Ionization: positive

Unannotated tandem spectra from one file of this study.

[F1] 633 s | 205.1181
136.0475, 10
153.1384, 6
195.0376, 81
195.1209, 100
195.1856, 17

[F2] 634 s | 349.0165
115.0415, 100

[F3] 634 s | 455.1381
112.0505, 100
136.0482, 26
194.0188, 16
257.9803, 23

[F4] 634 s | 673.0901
171.1168, 4
361.2730, 15
459.2471, 4
466.2738, 76
484.2844, 81
502.2951, 100

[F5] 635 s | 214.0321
157.0758, 25
203.0813, 100

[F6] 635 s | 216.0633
84.0444, 4
101.0169, 100
158.0383, 6
158.0604, 6
204.0441, 87
204.0564, 80
204.0857, 9

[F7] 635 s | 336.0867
299.1382, 100

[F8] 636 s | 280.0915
123.0552, 100
133.0492, 5
156.0766, 5
255.1444, 5

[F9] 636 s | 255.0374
112.0733, 22
144.9931, 94
187.1142, 8
234.0770, 100

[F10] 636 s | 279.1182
82.1034, 89
100.0488, 91
131.8676, 100
138.1462, 96

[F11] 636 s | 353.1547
112.8958, 65
136.9403, 9
308.7851, 100
326.7957, 34

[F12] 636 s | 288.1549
132.0654, 21
160.0602, 100
265.1022, 9

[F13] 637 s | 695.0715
137.0237, 53
182.0578, 48
210.0527, 100
269.0658, 27
269.1259, 30

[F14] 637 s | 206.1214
111.9844, 21
150.9687, 22
155.8969, 17
155.9741, 100
173.9846, 86
178.9712, 52
196.9822, 92
197.0912, 24
197.1112, 65
197.1269, 21

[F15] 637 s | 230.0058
116.0705, 14
167.1178, 7
213.0984, 100
213.1234, 6

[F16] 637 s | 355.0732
104.9922, 100
186.9952, 44

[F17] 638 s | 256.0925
87.9771, 30
141.9988, 5
144.9930, 11
145.9968, 6
169.9937, 8
181.9914, 20
191.9756, 5
209.9863, 15
234.9814, 100
235.0803, 21

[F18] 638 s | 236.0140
84.0807, 61
130.0862, 100
173.1283, 6
219.1337, 50

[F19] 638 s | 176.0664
75.9845, 4
82.9606, 4
151.0864, 7
169.0947, 100

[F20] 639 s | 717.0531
148.0036, 100
273.0179, 38

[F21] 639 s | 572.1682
413.2068, 63
431.2175, 100

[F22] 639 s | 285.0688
142.9482, 19
147.1129, 6
164.9301, 100
218.0660, 6
244.8961, 14
263.1235, 78

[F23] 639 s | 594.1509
104.9923, 9
120.9663, 81
186.9955, 20
202.9694, 100
284.9720, 13

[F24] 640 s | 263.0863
102.0548, 40
103.0581, 40
104.0589, 23
122.0843, 64
163.0676, 34
180.1390, 100
192.0943, 24
220.0896, 24
238.0998, 85
238.1808, 35

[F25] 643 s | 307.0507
85.0283, 46
125.0233, 16
209.0442, 67
227.0547, 40
286.1277, 100
286.1751, 6

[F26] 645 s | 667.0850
126.0219, 100
251.0362, 5

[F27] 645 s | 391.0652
180.0031, 100
195.9771, 88

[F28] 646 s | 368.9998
167.0428, 5
199.0148, 6
201.0305, 7
230.9870, 6
233.0023, 6
275.0128, 24
303.0074, 5
320.0341, 100

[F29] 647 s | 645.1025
86.0963, 4
104.1068, 69
115.0415, 39
116.0448, 11
184.0731, 100
476.3127, 14
494.3224, 26
494.3587, 5

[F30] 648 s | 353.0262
85.0283, 87
147.0802, 33
165.0908, 25
249.1115, 95
308.1848, 100

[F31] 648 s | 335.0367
151.0839, 24
152.0316, 25
169.0945, 87
170.0420, 7
280.1265, 28
298.1365, 100

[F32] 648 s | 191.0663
123.0438, 13
136.0426, 100
136.0756, 54
139.1228, 24
147.0438, 8
165.0545, 36
182.0481, 69
182.0811, 10
182.1173, 6

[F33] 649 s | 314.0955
175.1188, 27
176.1028, 5
245.1243, 5
273.1186, 21
290.1451, 100

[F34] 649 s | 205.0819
84.0808, 66
85.0841, 100
108.9041, 12
129.1101, 4
130.0862, 30
131.0895, 68
192.1430, 27

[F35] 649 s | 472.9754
257.0740, 11
373.0846, 100

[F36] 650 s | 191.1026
119.0491, 10
123.0439, 22
136.0756, 100
147.0439, 15
165.0545, 66
182.0810, 10

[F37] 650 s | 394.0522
112.0867, 5
204.0238, 11
257.1606, 5
319.1606, 4
337.0625, 100
337.1707, 84
337.1919, 5

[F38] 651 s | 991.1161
104.9919, 5
186.9952, 21
254.9823, 25
268.9978, 100

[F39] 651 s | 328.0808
277.0195, 16
295.0302, 100
295.1667, 4

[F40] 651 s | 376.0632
85.0283, 69
271.1898, 35
330.2631, 100

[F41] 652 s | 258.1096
235.1186, 100

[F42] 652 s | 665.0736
337.2730, 9
359.2566, 6
439.2223, 15
457.2322, 100
500.1791, 64
500.2735, 8

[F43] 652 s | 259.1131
123.0068, 6
154.0207, 100

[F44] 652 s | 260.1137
146.0187, 9
164.0293, 13
190.0085, 7
236.0138, 100

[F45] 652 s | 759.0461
375.0083, 100

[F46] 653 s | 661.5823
220.0667, 100
374.1373, 10
417.1432, 8
420.8174, 23
438.8284, 40
480.7854, 8
498.7969, 23

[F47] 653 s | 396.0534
177.0932, 62
191.1088, 100
216.1162, 18
217.1244, 19
219.1035, 60
228.1209, 39
257.1187, 20
262.1218, 48
263.1295, 40
264.1419, 41

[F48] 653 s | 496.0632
249.0945, 5
250.0982, 6
251.0996, 15
252.1029, 22
368.1498, 4
386.1605, 100

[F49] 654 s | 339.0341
75.0754, 19
112.0991, 6
120.0682, 6
122.0843, 50
170.0925, 34
218.1183, 22
248.1151, 8
266.1388, 100
284.1491, 45
302.1599, 49

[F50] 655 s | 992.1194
532.0370, 4
550.0483, 11
665.0742, 100

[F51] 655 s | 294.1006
148.0038, 100
232.0137, 7

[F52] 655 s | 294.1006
191.0401, 100

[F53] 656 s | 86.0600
85.0284, 100

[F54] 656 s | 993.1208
104.9922, 67
186.9952, 100
268.9978, 93
408.9492, 21
448.9419, 18
490.9528, 21
530.9454, 42
594.9372, 28
612.9471, 39
676.9388, 36

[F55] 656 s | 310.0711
128.0706, 6
215.1025, 6
243.0972, 19
288.1548, 100

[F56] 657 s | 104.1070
102.1276, 100

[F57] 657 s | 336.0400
135.0027, 100

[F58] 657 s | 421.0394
247.0920, 17
265.0154, 4
294.9895, 23
309.0051, 21
355.0104, 100

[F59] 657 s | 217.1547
146.0598, 5
188.0704, 25
205.0681, 100

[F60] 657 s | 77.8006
75.0756, 100
75.0998, 57

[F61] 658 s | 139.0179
115.0864, 16
116.0705, 100

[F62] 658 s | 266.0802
76.0041, 5
80.0937, 5
101.9420, 5
109.9177, 7
177.0704, 6
242.0190, 100
242.0390, 9
242.1164, 6
242.1588, 71
243.7728, 5

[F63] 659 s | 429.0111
143.0814, 4
247.0919, 17
267.0122, 6
296.9862, 25
311.0019, 25
357.0074, 100

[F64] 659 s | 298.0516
146.0813, 4
178.0089, 7
204.0245, 4
221.0510, 6
261.0457, 26
279.0562, 100

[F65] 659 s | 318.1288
118.0860, 100
175.1188, 58
292.0590, 4

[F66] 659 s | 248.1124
142.0862, 8
143.0894, 11
148.0870, 4
189.1137, 4
230.1407, 35
230.1582, 100
230.2477, 21

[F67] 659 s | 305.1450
198.0319, 31
226.0265, 100
285.0392, 18
285.0996, 54

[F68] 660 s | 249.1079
120.0031, 6
150.0136, 100

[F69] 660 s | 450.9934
162.9978, 25
181.0084, 100
371.2397, 6

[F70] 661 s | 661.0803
162.9978, 11
181.0084, 100
202.9903, 9
339.0270, 16
361.0090, 7

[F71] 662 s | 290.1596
164.9881, 100
180.9830, 56
208.9779, 4
209.0378, 14
224.0614, 13
268.0511, 81
268.1136, 29

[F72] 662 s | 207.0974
80.9477, 4
123.0527, 5
151.0475, 16
169.0580, 9
179.0425, 6
197.0530, 100
197.0917, 5
197.1282, 4

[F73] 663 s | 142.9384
75.0625, 38
75.0754, 94
138.0546, 43
138.0910, 28
138.1049, 100
138.1275, 87

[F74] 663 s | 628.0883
86.0965, 4
104.1070, 100
184.0735, 51
464.3133, 6
482.3230, 9
482.3592, 23

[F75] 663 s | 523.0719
174.0912, 6
175.0947, 5
241.1267, 6
384.0629, 9
402.2099, 100
402.2987, 4

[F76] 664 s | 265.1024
120.0113, 45
122.0269, 37
151.9833, 100
153.9991, 5
169.0945, 16
178.0835, 6
195.0257, 14
241.0308, 37
241.1001, 15
241.1154, 67

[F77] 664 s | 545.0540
174.0914, 7
254.1385, 13
415.2225, 100

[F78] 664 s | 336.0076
135.0027, 100

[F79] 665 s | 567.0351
225.0844, 5
315.0791, 79
430.1060, 100

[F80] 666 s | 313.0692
245.1146, 4
263.1058, 4
290.1022, 100
290.1210, 64
290.2209, 4

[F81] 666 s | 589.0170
120.0031, 100
202.0061, 14
284.0086, 11

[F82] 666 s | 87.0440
84.8708, 100

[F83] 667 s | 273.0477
85.0283, 21
144.1018, 5
161.0636, 6
204.1227, 7
248.1123, 100

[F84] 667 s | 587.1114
169.9859, 100
316.9821, 57

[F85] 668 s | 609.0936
195.9959, 6
213.0224, 80
231.0329, 100
295.0251, 16

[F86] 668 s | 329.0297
152.0138, 19
152.9852, 24
153.0692, 20
168.1026, 19
175.1190, 26
179.0902, 39
197.1008, 100

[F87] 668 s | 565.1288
226.0450, 100

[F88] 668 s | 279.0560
84.0807, 100
123.0550, 6
130.0861, 32
136.0615, 7

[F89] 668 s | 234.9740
156.0871, 19
200.1043, 100

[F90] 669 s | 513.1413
162.9979, 22
181.0084, 100

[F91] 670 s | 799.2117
104.9921, 29
186.9952, 100
187.9986, 40
188.9995, 30
190.0028, 12
191.0401, 8
268.9978, 92
270.0012, 73
271.0023, 69
272.0054, 44

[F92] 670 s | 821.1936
136.9403, 90
138.9384, 24
218.9433, 24
220.9016, 14
220.9411, 11
234.9172, 100
236.9151, 34
316.9201, 9
318.9179, 9
332.8940, 6

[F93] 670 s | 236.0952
122.9244, 100
136.9401, 78
138.9383, 22

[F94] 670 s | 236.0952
122.9246, 25
136.9403, 25
138.9384, 100

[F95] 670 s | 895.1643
104.9922, 44
186.9952, 31
191.0401, 100
244.9434, 35
295.0244, 20
326.9462, 33
352.9729, 31
404.0574, 14
434.9761, 31
448.9418, 18

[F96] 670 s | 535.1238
381.1804, 17
413.2066, 100

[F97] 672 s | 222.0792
104.9921, 29
148.9820, 11
192.1016, 27
209.0529, 100

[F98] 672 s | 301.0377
150.0775, 100
282.1194, 10

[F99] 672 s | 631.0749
249.0609, 100
262.0918, 94

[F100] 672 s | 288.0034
141.9933, 26
143.9890, 13
144.0090, 4
265.0079, 100
